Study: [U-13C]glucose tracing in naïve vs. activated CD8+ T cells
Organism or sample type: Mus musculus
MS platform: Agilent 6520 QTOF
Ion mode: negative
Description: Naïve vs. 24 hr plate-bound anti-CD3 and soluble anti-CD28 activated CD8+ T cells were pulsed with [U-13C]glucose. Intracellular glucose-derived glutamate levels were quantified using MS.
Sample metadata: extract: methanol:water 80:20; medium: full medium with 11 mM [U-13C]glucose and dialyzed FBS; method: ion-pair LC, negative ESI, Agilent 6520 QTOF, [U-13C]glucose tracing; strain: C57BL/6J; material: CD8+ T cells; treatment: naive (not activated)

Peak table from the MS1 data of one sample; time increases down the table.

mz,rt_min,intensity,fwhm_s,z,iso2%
164.938,10.02,1.8e3,3,-,-
238.861,10.03,1.1e3,7,-,-
164.940,10.08,1.7e3,5,-,-
204.969,10.08,1.2e3,21,-,-
114.990,10.12,1.5e3,30,-,-
304.912,10.17,1.2e3,7,-,-
226.979,10.22,1.4e3,2,-,-
164.940,10.32,1.8e3,4,-,-
164.943,10.37,1.5e3,7,-,-
240.909,10.41,1.3e3,8,-,-
274.961,10.54,1.4e3,3,-,-
154.973,10.55,2.2e3,84,-,-
204.968,10.57,1.5e3,30,-,-
226.979,10.57,1.4e3,5,-,-
164.943,10.58,1.4e3,4,-,-
242.942,10.59,1.7e3,52,-,-
164.940,10.59,1.4e3,2,-,-
249.963,10.61,1.1e3,8,-,-
240.853,10.65,1.1e3,2,-,-
114.990,10.71,1.4e3,5,-,-
164.943,10.72,1.8e3,6,-,-
552.972,10.73,1.5e3,13,-,-
180.901,10.73,1.2e3,5,-,-
196.894,10.75,1.1e3,2,-,-
204.967,10.75,1.5e3,12,-,-
242.942,10.77,2.2e3,13,-,-
316.878,10.79,1.1e3,9,-,-
304.914,10.81,1.4e3,14,-,-
196.892,10.82,1.2e3,8,-,-
320.887,10.86,1.4e3,25,-,-
180.902,10.86,1.1e3,7,-,-
242.942,10.87,2.0e3,4,-,-
316.882,10.91,1.1e3,2,-,-
180.904,10.95,1.1e3,3,-,-
